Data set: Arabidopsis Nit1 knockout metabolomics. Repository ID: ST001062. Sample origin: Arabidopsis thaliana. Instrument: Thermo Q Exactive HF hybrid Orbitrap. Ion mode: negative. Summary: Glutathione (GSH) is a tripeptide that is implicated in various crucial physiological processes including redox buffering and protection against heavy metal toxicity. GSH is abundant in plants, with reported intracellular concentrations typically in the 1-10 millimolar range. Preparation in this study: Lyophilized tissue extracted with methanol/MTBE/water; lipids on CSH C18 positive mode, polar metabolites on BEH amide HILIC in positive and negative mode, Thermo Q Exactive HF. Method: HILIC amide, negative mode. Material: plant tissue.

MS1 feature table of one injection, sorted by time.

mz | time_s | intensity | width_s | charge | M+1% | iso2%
175.072 | 531 | 2.9e5 | 3 | - | - | -
255.106 | 532 | 3.6e6 | 6 | 1 | 6 | -
91.003 | 532 | 1.8e6 | 3 | - | - | -
228.036 | 532 | 6.8e5 | 5 | - | - | -
212.041 | 532 | 4.1e5 | 4 | - | - | -
206.067 | 532 | 3.4e5 | 4 | - | - | -
224.068 | 532 | 3.0e5 | 3 | - | - | -
326.132 | 532 | 2.6e5 | 7 | - | - | -
146.965 | 532 | 3.2e6 | 6 | - | - | -
217.992 | 532 | 1.0e6 | 7 | - | - | -
250.018 | 532 | 8.5e5 | 6 | - | - | -
358.159 | 532 | 5.3e5 | 4 | 1 | 11 | -
291.047 | 532 | 3.9e5 | 5 | - | - | -
448.224 | 532 | 2.5e5 | 4 | - | - | -
131.045 | 533 | 1.4e6 | 4 | - | - | -
346.056 | 533 | 1.1e6 | 4 | 1 | 12 | -
254.016 | 534 | 4.3e5 | 4 | 1 | 8 | -
317.055 | 534 | 2.1e6 | 3 | 1 | 11 | -
406.121 | 535 | 1.7e6 | 2 | 1 | 16 | 4
299.100 | 535 | 1.6e6 | 2 | 1 | 11 | -
164.056 | 535 | 4.3e5 | 3 | - | - | -
343.125 | 535 | 3.1e5 | 3 | - | - | -
239.077 | 535 | 9.0e5 | 11 | - | - | -
91.002 | 536 | 2.2e6 | 11 | - | - | -
217.083 | 536 | 6.0e5 | 3 | 1 | 9 | -
243.018 | 536 | 1.2e6 | 3 | - | - | -
101.023 | 536 | 6.2e5 | 4 | - | - | -
469.089 | 536 | 4.0e5 | 3 | 1 | 20 | -
87.008 | 536 | 3.0e5 | 3 | - | - | -
330.068 | 537 | 4.7e5 | 3 | 1 | 10 | -
231.932 | 537 | 1.0e6 | 15 | - | - | -
78.958 | 537 | 5.1e5 | 2 | - | - | -
328.059 | 537 | 4.2e5 | 3 | - | - | -
474.060 | 537 | 2.7e5 | 2 | - | - | -
635.144 | 537 | 2.5e5 | 2 | 1 | 25 | -
132.986 | 538 | 3.1e5 | 6 | - | - | -
166.974 | 538 | 1.8e6 | 5 | 1 | 3 | -
133.019 | 538 | 2.7e5 | 14 | - | - | -
133.008 | 538 | 2.6e5 | 6 | - | - | -
249.055 | 538 | 2.6e5 | 3 | - | - | -
323.029 | 539 | 1.2e6 | 3 | 1 | 10 | -
146.965 | 539 | 8.9e5 | 3 | - | - | -
370.111 | 539 | 5.0e5 | 4 | 1 | 15 | -
229.012 | 539 | 4.1e5 | 10 | - | - | -
229.083 | 539 | 3.3e5 | 3 | 1 | 6 | -
113.034 | 540 | 6.8e5 | 2 | - | - | -
410.061 | 540 | 3.5e5 | 2 | - | - | -
187.941 | 540 | 3.2e5 | 15 | - | - | -
327.056 | 540 | 3.1e5 | 5 | - | - | -
485.164 | 541 | 3.6e6 | 2 | 1 | 21 | 3
224.067 | 541 | 1.2e6 | 3 | 1 | 9 | -
507.146 | 541 | 7.6e5 | 2 | 1 | 21 | -
264.060 | 541 | 5.0e5 | 3 | 1 | 9 | -
60.519 | 541 | 2.9e5 | 3 | - | - | -
480.148 | 541 | 2.8e5 | 3 | 1 | 23 | -
243.075 | 541 | 2.5e5 | 3 | - | - | -
146.045 | 542 | 4.7e5 | 6 | - | - | -
164.056 | 542 | 3.2e5 | 3 | - | - | -
276.073 | 542 | 3.0e5 | 3 | - | - | -
147.029 | 543 | 1.1e6 | 2 | - | - | -
133.017 | 543 | 2.7e5 | 5 | - | - | -
134.042 | 544 | 4.1e5 | 1 | - | - | -
391.110 | 544 | 3.6e5 | 6 | 1 | 12 | -
433.120 | 544 | 3.1e5 | 4 | 1 | 18 | -
91.002 | 544 | 2.0e6 | 3 | - | - | -
203.067 | 544 | 4.2e5 | 8 | - | - | -
114.019 | 545 | 1.2e6 | 2 | - | - | -
91.058 | 545 | 1.1e6 | 3 | - | - | -
193.035 | 545 | 1.0e6 | 6 | - | - | -
168.981 | 545 | 8.9e5 | 3 | - | - | -
163.024 | 545 | 7.4e5 | 12 | - | - | -
111.008 | 545 | 5.3e5 | 5 | - | - | -
173.008 | 545 | 4.7e5 | 5 | - | - | -
217.083 | 545 | 4.1e5 | 4 | - | - | -
335.026 | 545 | 3.1e5 | 4 | - | - | -
297.083 | 545 | 3.0e5 | 4 | - | - | -
232.046 | 545 | 2.9e5 | 4 | - | - | -
474.147 | 545 | 2.7e5 | 3 | - | - | -
100.932 | 545 | 2.5e5 | 8 | - | - | -
287.050 | 545 | 2.6e6 | 3 | 1 | 8 | -
147.029 | 545 | 1.7e6 | 4 | 1 | 6 | -
275.041 | 545 | 1.3e6 | 3 | 1 | 12 | -
134.042 | 545 | 1.3e6 | 3 | - | - | -
251.041 | 545 | 1.2e6 | 4 | 1 | 9 | 13
278.052 | 545 | 1.0e6 | 4 | 1 | 7 | -
101.023 | 545 | 9.1e5 | 13 | - | - | -
145.061 | 545 | 7.8e5 | 13 | - | - | -
71.012 | 545 | 7.4e5 | 4 | - | - | -
129.018 | 545 | 7.4e5 | 4 | - | - | -
301.020 | 545 | 7.3e5 | 3 | 1 | 16 | -
202.035 | 545 | 7.2e5 | 4 | - | - | -
87.007 | 545 | 7.2e5 | 4 | - | - | -
175.024 | 545 | 6.7e5 | 4 | - | - | -
75.007 | 545 | 6.4e5 | 4 | - | - | -
290.069 | 545 | 5.9e5 | 3 | - | - | -
319.031 | 545 | 5.8e5 | 3 | - | - | -
385.045 | 545 | 5.8e5 | 2 | - | - | -
177.040 | 545 | 5.6e5 | 4 | - | - | -
415.056 | 545 | 5.3e5 | 2 | - | - | -
89.023 | 545 | 5.1e5 | 6 | - | - | -
308.099 | 545 | 4.9e5 | 4 | - | - | -
241.047 | 545 | 4.7e5 | 4 | - | - | -
259.057 | 545 | 4.6e5 | 3 | - | - | -
303.024 | 545 | 4.2e5 | 3 | - | - | -
218.013 | 545 | 4.1e5 | 4 | 1 | 16 | -
235.046 | 545 | 3.6e5 | 5 | - | - | -
223.046 | 545 | 3.4e5 | 4 | - | - | -
225.004 | 545 | 2.8e5 | 5 | - | - | -
88.987 | 545 | 2.7e5 | 3 | - | - | -
317.016 | 545 | 2.7e5 | 3 | - | - | -
403.055 | 545 | 2.6e5 | 3 | - | - | -
440.153 | 545 | 2.5e5 | 3 | - | - | -
209.030 | 545 | 4.3e5 | 4 | - | - | -
271.050 | 545 | 4.2e5 | 4 | - | - | -
353.037 | 545 | 3.4e5 | 4 | - | - | -
266.088 | 545 | 3.2e5 | 4 | - | - | -
105.018 | 545 | 3.2e5 | 5 | - | - | -
118.997 | 545 | 3.0e5 | 5 | - | - | -
293.099 | 546 | 8.9e5 | 4 | 1 | 8 | -
217.008 | 546 | 6.2e5 | 4 | - | - | -
132.036 | 547 | 5.0e5 | 4 | - | - | -
245.055 | 547 | 3.2e5 | 2 | - | - | -
315.097 | 547 | 2.7e5 | 2 | - | - | -
187.120 | 547 | 2.8e6 | 2 | 1 | 8 | -
203.019 | 547 | 1.9e6 | 2 | 1 | 8 | -
262.057 | 547 | 2.9e5 | 3 | - | - | -
168.042 | 548 | 1.8e6 | 3 | - | - | -
230.007 | 548 | 8.5e5 | 3 | - | - | -
166.974 | 548 | 6.9e5 | 6 | - | - | -
293.028 | 548 | 4.7e5 | 1 | - | - | -
335.039 | 548 | 3.8e5 | 1 | - | - | -
263.018 | 548 | 3.7e5 | 2 | - | - | -
250.093 | 548 | 3.3e5 | 3 | - | - | -
439.086 | 548 | 4.0e5 | 3 | - | - | -
213.078 | 549 | 3.3e5 | 7 | - | - | -
233.151 | 549 | 1.0e6 | 3 | 1 | 14 | -
158.925 | 549 | 1.7e6 | 6 | - | - | -
280.036 | 549 | 1.2e6 | 5 | - | - | -
475.990 | 549 | 1.1e6 | 10 | - | - | -
294.928 | 549 | 6.4e5 | 6 | - | - | -
405.092 | 549 | 5.8e5 | 5 | - | - | -
285.122 | 549 | 4.8e5 | 2 | - | - | -
378.013 | 549 | 4.4e5 | 8 | - | - | -
481.077 | 549 | 4.0e5 | 3 | - | - | -
80.962 | 549 | 3.6e5 | 4 | - | - | -
579.053 | 549 | 2.6e5 | 1 | - | - | -
383.100 | 549 | 2.4e5 | 1 | - | - | -
196.950 | 550 | 3.2e6 | 6 | - | - | -
142.974 | 550 | 9.9e5 | 4 | - | - | -
140.011 | 550 | 4.9e5 | 12 | - | - | -
96.707 | 550 | 2.9e5 | 4 | - | - | -
198.313 | 550 | 2.7e5 | 3 | - | - | -
97.232 | 550 | 2.7e5 | 3 | - | - | -
194.198 | 550 | 2.6e5 | 2 | - | - | -
95.812 | 550 | 2.5e5 | 5 | - | - | -
573.967 | 551 | 4.0e5 | 10 | - | - | -
512.823 | 551 | 3.8e5 | 6 | - | - | -
61.987 | 551 | 3.6e6 | 3 | - | - | -
176.926 | 551 | 2.9e6 | 3 | - | - | -
96.986 | 551 | 2.0e6 | 4 | - | - | -
172.061 | 551 | 1.9e6 | 3 | 1 | 4 | -
390.901 | 551 | 1.7e6 | 7 | - | - | -
96.952 | 551 | 1.6e6 | 3 | - | - | -
182.012 | 551 | 1.5e6 | 3 | - | - | -
195.950 | 551 | 7.0e5 | 6 | - | - | -
176.895 | 551 | 5.3e5 | 3 | - | - | -
414.846 | 551 | 5.2e5 | 6 | - | - | -
216.928 | 551 | 4.9e5 | 15 | - | - | -
488.878 | 551 | 3.7e5 | 7 | - | - | -
270.039 | 551 | 3.1e5 | 2 | - | - | -
362.037 | 551 | 2.5e5 | 9 | - | - | -
314.906 | 552 | 1.2e6 | 10 | - | - | -
513.123 | 552 | 8.1e5 | 2 | - | - | -
164.956 | 552 | 3.6e5 | 10 | - | - | -
73.231 | 552 | 3.2e5 | 7 | - | - | -
461.152 | 552 | 2.9e5 | 2 | - | - | -
96.959 | 552 | 1.4e6 | 5 | - | - | -
96.965 | 552 | 1.3e6 | 4 | - | - | -
194.938 | 552 | 1.3e6 | 4 | - | - | -
96.965 | 552 | 1.2e6 | 5 | - | - | -
128.034 | 552 | 2.3e6 | 35 | - | - | -
98.973 | 553 | 1.1e6 | 4 | - | - | -
473.152 | 553 | 7.9e5 | 2 | 1 | 16 | -
364.066 | 553 | 4.7e5 | 8 | - | - | -
571.129 | 553 | 2.7e5 | 2 | - | - | -
308.099 | 554 | 9.7e5 | 10 | - | - | -
174.937 | 554 | 9.2e5 | 2 | - | - | -
391.076 | 554 | 5.2e5 | 9 | - | - | -
330.880 | 554 | 2.6e5 | 7 | - | - | -
266.089 | 554 | 4.9e5 | 8 | - | - | -
412.883 | 555 | 9.9e5 | 9 | - | - | -
96.959 | 556 | 2.3e6 | 3 | - | - | -
140.982 | 556 | 4.2e5 | 4 | - | - | -
194.993 | 556 | 3.1e5 | 2 | - | - | -
406.076 | 557 | 5.4e5 | 6 | 1 | 11 | -
293.045 | 557 | 1.3e6 | 2 | 1 | 15 | 5
300.049 | 557 | 1.3e6 | 5 | 1 | 10 | -
301.020 | 557 | 9.0e5 | 10 | - | - | -
101.023 | 557 | 8.6e5 | 2 | - | - | -
398.026 | 557 | 8.6e5 | 4 | 1 | 9 | -
263.041 | 557 | 2.9e5 | 3 | - | - | -
91.002 | 558 | 2.1e6 | 17 | - | - | -
276.989 | 558 | 1.4e6 | 3 | 1 | 6 | -
203.067 | 558 | 9.6e5 | 2 | 1 | 9 | -
301.044 | 558 | 3.6e5 | 2 | - | - | -
185.056 | 558 | 2.9e5 | 2 | - | - | -
553.968 | 558 | 2.6e5 | 4 | - | - | -
252.039 | 559 | 7.7e5 | 5 | 1 | 5 | -
275.089 | 559 | 4.1e5 | 3 | - | - | -
455.991 | 559 | 3.7e5 | 4 | - | - | -
101.023 | 559 | 7.9e5 | 2 | 1 | 6 | -
159.964 | 560 | 9.0e5 | 9 | - | - | -
319.031 | 560 | 4.4e5 | 10 | 1 | 10 | -
235.046 | 560 | 3.3e5 | 6 | - | - | -
209.030 | 560 | 3.1e5 | 7 | - | - | -
273.026 | 560 | 3.0e5 | 7 | - | - | -
111.008 | 560 | 3.0e5 | 5 | 1 | 6 | -
263.018 | 560 | 3.0e5 | 9 | - | - | -
154.974 | 560 | 9.7e5 | 3 | - | - | -
537.064 | 561 | 6.1e5 | 2 | 1 | 16 | -
439.086 | 562 | 3.4e6 | 2 | 1 | 13 | 4
387.115 | 562 | 3.1e6 | 2 | 1 | 17 | 3
341.109 | 562 | 1.8e6 | 3 | 1 | 14 | -
231.932 | 562 | 7.8e5 | 6 | - | - | -
115.003 | 562 | 1.6e6 | 8 | 1 | 4 | -
163.024 | 562 | 2.7e5 | 10 | - | - | -
217.058 | 563 | 4.5e5 | 1 | - | - | -
507.157 | 563 | 2.7e5 | 1 | - | - | -
135.048 | 563 | 1.1e6 | 5 | - | - | -
101.023 | 563 | 8.6e5 | 8 | - | - | -
496.179 | 563 | 3.8e5 | 2 | - | - | -
515.221 | 563 | 3.0e5 | 3 | - | - | -
179.055 | 564 | 3.4e6 | 4 | 1 | 7 | -
271.082 | 564 | 2.1e6 | 4 | 1 | 8 | -
209.066 | 564 | 1.7e6 | 4 | 1 | 8 | -
410.212 | 564 | 1.2e6 | 3 | - | - | -
163.060 | 564 | 1.1e6 | 4 | - | - | -
445.193 | 564 | 9.0e5 | 5 | - | - | -
253.057 | 564 | 8.1e5 | 3 | - | - | -
197.055 | 564 | 7.0e5 | 4 | - | - | -
266.088 | 564 | 4.8e5 | 4 | - | - | -
87.007 | 564 | 3.5e5 | 30 | - | - | -
193.035 | 564 | 3.4e5 | 9 | - | - | -
328.174 | 564 | 3.3e5 | 2 | - | - | -
175.921 | 564 | 3.1e5 | 2 | - | - | -
156.077 | 564 | 3.1e6 | 3 | 1 | 9 | -
567.334 | 564 | 2.5e6 | 3 | 1 | 19 | -
393.222 | 564 | 2.0e6 | 3 | 1 | 18 | -
695.441 | 564 | 1.3e6 | 3 | 1 | 36 | -
241.092 | 564 | 4.4e5 | 5 | - | - | -
170.356 | 564 | 3.2e5 | 3 | - | - | -
584.325 | 564 | 1.3e6 | 4 | 1 | 25 | 5
236.100 | 565 | 2.3e6 | 4 | - | - | -
154.998 | 565 | 1.0e6 | 4 | - | - | -
619.306 | 565 | 9.4e5 | 5 | 1 | 22 | -
167.044 | 565 | 7.4e5 | 3 | - | - | -
498.147 | 565 | 4.9e5 | 4 | - | - | -
105.018 | 565 | 4.8e5 | 5 | - | - | -
150.048 | 565 | 3.3e5 | 3 | - | - | -
75.007 | 565 | 3.3e5 | 7 | - | - | -
188.056 | 565 | 3.1e5 | 5 | - | - | -
369.198 | 565 | 2.9e5 | 4 | - | - | -
133.050 | 565 | 2.9e5 | 4 | - | - | -
91.002 | 566 | 2.2e6 | 27 | - | - | -
607.246 | 566 | 2.7e5 | 2 | - | - | -
355.089 | 566 | 3.3e5 | 3 | - | - | -
241.012 | 567 | 1.4e6 | 2 | - | - | -
147.029 | 567 | 1.3e6 | 7 | - | - | -
299.096 | 567 | 3.5e5 | 6 | - | - | -
566.158 | 567 | 2.7e6 | 2 | 1 | 20 | 5
549.168 | 567 | 1.7e6 | 2 | 1 | 22 | -
601.140 | 567 | 4.9e5 | 3 | 1 | 22 | -
677.275 | 567 | 2.8e5 | 2 | 1 | 30 | -
273.038 | 568 | 6.4e5 | 3 | 1 | 7 | -
128.034 | 569 | 1.9e6 | 3 | - | - | -
145.097 | 569 | 3.0e6 | 2 | 1 | 6 | -
274.105 | 569 | 7.0e5 | 2 | 1 | 12 | -
135.048 | 569 | 6.5e5 | 5 | - | - | -
254.016 | 569 | 3.7e5 | 17 | - | - | -
132.985 | 569 | 2.7e5 | 6 | - | - | -
101.023 | 570 | 9.4e5 | 6 | - | - | -
159.964 | 570 | 6.1e5 | 3 | - | - | -
334.126 | 570 | 3.4e5 | 2 | - | - | -
259.057 | 570 | 2.9e5 | 9 | - | - | -
247.057 | 571 | 3.5e5 | 3 | 1 | 13 | -
115.003 | 572 | 2.4e6 | 15 | 1 | 5 | -
147.029 | 572 | 1.7e6 | 7 | 1 | 5 | -
194.946 | 572 | 9.9e5 | 6 | - | - | -
159.964 | 572 | 6.8e5 | 2 | - | - | -
176.935 | 572 | 5.2e5 | 6 | - | - | -
181.947 | 572 | 5.0e5 | 11 | - | - | -
89.023 | 572 | 4.7e5 | 27 | - | - | -
217.992 | 572 | 4.6e5 | 6 | - | - | -
71.012 | 572 | 3.5e5 | 20 | - | - | -
250.018 | 572 | 3.4e5 | 3 | - | - | -
174.040 | 572 | 3.0e5 | 8 | - | - | -
258.039 | 573 | 3.4e6 | 2 | 1 | 6 | -
271.105 | 573 | 2.5e5 | 4 | 1 | 7 | -
294.083 | 574 | 6.6e5 | 5 | 1 | 12 | -
175.024 | 574 | 4.4e5 | 17 | - | - | -
128.034 | 574 | 2.0e6 | 27 | - | - | -
135.029 | 574 | 1.3e6 | 10 | 1 | 5 | -
357.000 | 574 | 8.2e5 | 5 | 1 | 7 | -
151.006 | 574 | 7.4e5 | 11 | 1 | 6 | 5
78.958 | 574 | 5.2e5 | 3 | - | - | -
223.046 | 574 | 4.9e5 | 15 | 1 | 10 | -
111.008 | 574 | 3.6e5 | 7 | - | - | -
207.014 | 574 | 2.6e5 | 17 | - | - | -
289.033 | 576 | 1.2e6 | 4 | 1 | 9 | -
78.958 | 576 | 4.3e5 | 3 | - | - | -
260.089 | 576 | 3.7e5 | 4 | - | - | -
459.136 | 576 | 3.2e5 | 2 | 1 | 13 | -
422.088 | 577 | 5.1e5 | 2 | 1 | 17 | -
96.968 | 577 | 3.1e6 | 2 | - | - | -
134.017 | 577 | 9.6e5 | 12 | - | - | -
111.008 | 577 | 4.0e5 | 6 | - | - | -
78.958 | 578 | 4.2e5 | 5 | - | - | -
404.105 | 579 | 7.2e5 | 3 | 1 | 13 | -
112.985 | 579 | 6.0e5 | 18 | - | - | -
387.115 | 579 | 3.5e5 | 3 | 1 | 15 | -
147.029 | 580 | 8.1e5 | 14 | - | - | -
342.088 | 580 | 4.3e5 | 2 | - | - | -
357.104 | 580 | 2.5e5 | 5 | 1 | 14 | -
662.104 | 580 | 3.2e5 | 2 | 1 | 25 | -
129.018 | 581 | 3.7e5 | 14 | - | - | -
325.078 | 581 | 2.9e5 | 4 | 1 | 16 | -
418.084 | 581 | 2.5e5 | 4 | 1 | 16 | -
322.018 | 582 | 7.2e5 | 4 | 1 | 7 | 6
319.031 | 582 | 3.4e5 | 15 | 1 | 13 | -
344.000 | 582 | 2.6e5 | 4 | - | - | -
519.053 | 583 | 3.2e6 | 3 | 1 | 14 | 4
96.968 | 583 | 2.5e6 | 6 | - | - | -
357.000 | 583 | 1.0e6 | 4 | 1 | 8 | 4
615.119 | 583 | 6.4e5 | 3 | 1 | 20 | 9
301.020 | 583 | 3.8e5 | 7 | 1 | 13 | -
78.958 | 583 | 3.7e5 | 11 | - | - | -
399.046 | 583 | 3.6e5 | 2 | - | - | -
355.089 | 584 | 1.5e6 | 5 | 1 | 15 | 3
500.102 | 584 | 2.8e5 | 2 | 1 | 21 | -
593.090 | 585 | 1.7e6 | 2 | 1 | 17 | -
231.932 | 585 | 6.9e5 | 21 | - | - | -
335.158 | 585 | 3.3e5 | 6 | 1 | 14 | -
667.127 | 585 | 2.0e6 | 2 | 1 | 20 | -
83.265 | 585 | 3.2e5 | 2 | - | - | -
469.033 | 585 | 3.2e5 | 2 | 1 | 13 | -
114.932 | 586 | 2.3e6 | 2 | - | - | -
447.004 | 586 | 1.8e6 | 2 | 1 | 13 | -
334.975 | 586 | 1.1e6 | 2 | 1 | 9 | 8
372.967 | 586 | 5.5e5 | 2 | 1 | 9 | -
113.936 | 586 | 3.9e5 | 2 | - | - | -
308.996 | 586 | 3.9e5 | 2 | - | - | -
269.055 | 589 | 1.3e6 | 4 | 1 | 8 | -
112.985 | 589 | 5.0e5 | 3 | 1 | 2 | -
111.008 | 589 | 3.3e5 | 9 | - | - | -
221.030 | 589 | 1.4e6 | 6 | 1 | 8 | 2
606.076 | 589 | 7.0e5 | 2 | 1 | 21 | 5
129.018 | 589 | 3.8e5 | 5 | 1 | 7 | -
203.019 | 589 | 2.6e5 | 5 | - | - | -
260.125 | 590 | 3.8e5 | 2 | 1 | 12 | -
146.965 | 590 | 2.2e6 | 5 | - | - | -
209.030 | 590 | 1.2e6 | 5 | 1 | 7 | -
132.029 | 590 | 8.5e5 | 4 | - | - | -
181.947 | 590 | 3.3e5 | 5 | - | - | -
261.073 | 590 | 3.0e5 | 6 | 1 | 12 | -
289.116 | 591 | 6.4e5 | 2 | - | - | -
89.023 | 591 | 3.2e5 | 10 | 1 | 3 | -
302.136 | 591 | 2.8e5 | 7 | 1 | 14 | -
181.937 | 591 | 4.2e5 | 1 | - | - | -
218.905 | 592 | 3.8e5 | 5 | - | - | -
97.221 | 592 | 3.0e5 | 2 | - | - | -
97.958 | 593 | 2.7e6 | 2 | - | - | -
79.956 | 593 | 5.5e5 | 3 | - | - | -
232.883 | 593 | 4.7e5 | 5 | - | - | -
198.918 | 593 | 3.8e5 | 4 | - | - | -
98.136 | 593 | 3.4e5 | 3 | - | - | -
195.926 | 593 | 3.3e6 | 4 | - | - | -
176.916 | 593 | 3.2e6 | 3 | - | - | -
259.840 | 593 | 4.3e5 | 3 | - | - | -
95.803 | 593 | 3.9e5 | 3 | - | - | -
97.222 | 593 | 3.4e5 | 3 | - | - | -
96.697 | 593 | 3.3e5 | 3 | - | - | -
178.912 | 593 | 3.1e5 | 3 | - | - | -
330.842 | 593 | 2.7e5 | 5 | - | - | -
97.963 | 593 | 5.8e5 | 2 | - | - | -
336.859 | 593 | 5.6e5 | 6 | - | - | -
198.927 | 593 | 3.4e5 | 3 | - | - | -
101.023 | 594 | 9.5e5 | 10 | - | - | -
346.815 | 594 | 3.6e5 | 5 | - | - | -
96.977 | 595 | 1.3e6 | 3 | - | - | -
314.877 | 595 | 5.5e5 | 5 | - | - | -
194.979 | 596 | 3.0e5 | 3 | - | - | -
115.003 | 597 | 6.1e5 | 3 | - | - | -
181.937 | 597 | 2.6e5 | 2 | - | - | -
191.019 | 597 | 3.4e6 | 2 | 1 | 7 | -
318.998 | 597 | 1.9e6 | 2 | 1 | 8 | -
128.034 | 597 | 1.9e6 | 7 | - | - | -
195.050 | 597 | 1.1e6 | 2 | 1 | 7 | -
96.968 | 597 | 1.1e6 | 8 | - | - | -
221.030 | 597 | 6.1e5 | 2 | - | - | -
306.998 | 597 | 5.6e5 | 1 | - | - | -
